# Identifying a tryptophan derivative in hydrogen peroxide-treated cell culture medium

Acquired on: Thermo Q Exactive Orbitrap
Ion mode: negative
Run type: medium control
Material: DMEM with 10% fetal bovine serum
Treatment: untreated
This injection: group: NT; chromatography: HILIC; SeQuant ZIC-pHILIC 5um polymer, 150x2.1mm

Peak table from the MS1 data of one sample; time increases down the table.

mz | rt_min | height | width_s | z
94.040 | 0.87 | 1.5e5 | 79 | -
132.032 | 0.87 | 4.5e4 | 13 | -
105.059 | 0.89 | 9.4e4 | 30 | -
85.003 | 0.89 | 4.1e4 | 47 | -
245.079 | 0.89 | 3.5e4 | 22 | -
353.547 | 0.89 | 3.4e4 | 16 | -
207.139 | 0.91 | 3.9e4 | 53 | -
226.941 | 0.91 | 3.5e4 | 10 | -
109.019 | 0.93 | 5.7e4 | 40 | -
119.024 | 0.95 | 2.1e5 | 70 | -
200.057 | 0.95 | 2.0e5 | 67 | -
227.105 | 0.95 | 2.0e5 | 67 | -
155.035 | 0.95 | 2.0e5 | 47 | -
147.030 | 0.95 | 2.0e5 | 55 | -
176.082 | 0.95 | 2.0e5 | 111 | -
142.040 | 0.95 | 1.9e5 | 55 | -
170.046 | 0.95 | 1.7e5 | 50 | -
178.073 | 0.95 | 1.6e5 | 53 | -
89.013 | 0.95 | 1.6e5 | 56 | -
146.046 | 0.95 | 1.6e5 | 70 | -
149.082 | 0.95 | 1.4e5 | 53 | -
179.057 | 0.95 | 1.4e5 | 65 | -
191.057 | 0.95 | 1.3e5 | 136 | -
160.070 | 0.95 | 1.3e5 | 55 | -
92.032 | 0.95 | 1.3e5 | 113 | -
207.088 | 0.95 | 1.2e5 | 32 | -
117.045 | 0.95 | 1.2e5 | 161 | -
197.083 | 0.95 | 1.1e5 | 67 | -
131.043 | 0.95 | 1.1e5 | 53 | -
199.062 | 0.95 | 1.1e5 | 56 | -
158.035 | 0.95 | 1.1e5 | 52 | -
232.084 | 0.95 | 1.1e5 | 71 | -
176.093 | 0.95 | 1.0e5 | 110 | -
214.109 | 0.95 | 1.0e5 | 39 | -
173.065 | 0.95 | 9.0e4 | 17 | -
141.020 | 0.95 | 8.4e4 | 19 | -
278.116 | 0.95 | 8.3e4 | 32 | -
212.057 | 0.95 | 7.9e4 | 33 | -
222.078 | 0.95 | 7.3e4 | 44 | -
105.981 | 0.95 | 7.0e4 | 12 | -
244.120 | 0.95 | 6.5e4 | 59 | -
192.077 | 0.95 | 6.4e4 | 36 | -
156.031 | 0.95 | 6.4e4 | 32 | -
254.080 | 0.95 | 6.0e4 | 9 | -
244.084 | 0.95 | 5.6e4 | 35 | -
222.063 | 0.95 | 5.2e4 | 61 | -
294.111 | 0.95 | 5.2e4 | 33 | -
254.105 | 0.95 | 5.1e4 | 40 | -
242.116 | 0.95 | 5.1e4 | 53 | -
236.094 | 0.95 | 4.9e4 | 36 | -
192.052 | 0.95 | 4.5e4 | 49 | -
221.104 | 0.95 | 4.5e4 | 96 | -
256.120 | 0.95 | 4.4e4 | 24 | -
136.014 | 0.95 | 4.3e4 | 70 | -
163.098 | 0.95 | 4.3e4 | 17 | -
290.116 | 0.95 | 4.0e4 | 16 | -
182.093 | 0.95 | 3.5e4 | 11 | -
265.096 | 0.95 | 3.5e4 | 15 | -
127.014 | 0.95 | 3.2e4 | 19 | -
238.109 | 0.95 | 3.2e4 | 44 | -
227.094 | 0.95 | 3.2e4 | 8 | -
82.048 | 0.95 | 3.1e4 | 7 | -
257.079 | 0.95 | 2.9e4 | 9 | -
120.057 | 0.98 | 6.6e4 | 20 | -
107.016 | 1.00 | 1.3e5 | 4 | -
106.100 | 1.00 | 7.3e4 | 23 | -
236.079 | 1.00 | 3.0e4 | 36 | -
105.981 | 1.02 | 5.4e4 | 17 | -
93.045 | 1.04 | 8.0e4 | 65 | -
109.060 | 1.04 | 4.8e4 | 40 | -
204.913 | 1.04 | 3.9e4 | 133 | -
108.032 | 1.06 | 2.2e5 | 169 | -
158.054 | 1.06 | 1.2e5 | 52 | -
137.071 | 1.06 | 1.1e5 | 57 | -
141.066 | 1.06 | 1.0e5 | 113 | -
126.066 | 1.06 | 7.5e4 | 79 | -
185.046 | 1.06 | 7.4e4 | 74 | -
235.073 | 1.06 | 4.3e4 | 63 | -
112.014 | 1.06 | 4.0e4 | 71 | -
211.081 | 1.06 | 3.6e4 | 60 | -
92.040 | 1.06 | 3.0e4 | 12 | -
201.089 | 1.09 | 2.2e5 | 55 | -
137.046 | 1.09 | 2.2e5 | 78 | -
189.089 | 1.09 | 2.2e5 | 111 | -
156.056 | 1.09 | 2.1e5 | 56 | -
187.073 | 1.09 | 2.0e5 | 110 | -
164.065 | 1.09 | 1.6e5 | 179 | 1
150.030 | 1.09 | 1.6e5 | 71 | -
164.046 | 1.09 | 1.5e5 | 71 | -
154.061 | 1.09 | 1.5e5 | 36 | -
172.070 | 1.09 | 1.4e5 | 76 | -
192.088 | 1.09 | 1.4e5 | 16 | -
266.116 | 1.09 | 1.0e5 | 71 | -
181.072 | 1.09 | 1.0e5 | 35 | -
126.030 | 1.09 | 9.1e4 | 55 | -
215.068 | 1.09 | 8.9e4 | 39 | -
79.029 | 1.09 | 8.3e4 | 39 | -
176.065 | 1.09 | 8.1e4 | 65 | -
267.100 | 1.09 | 7.6e4 | 39 | -
270.111 | 1.09 | 7.5e4 | 46 | -
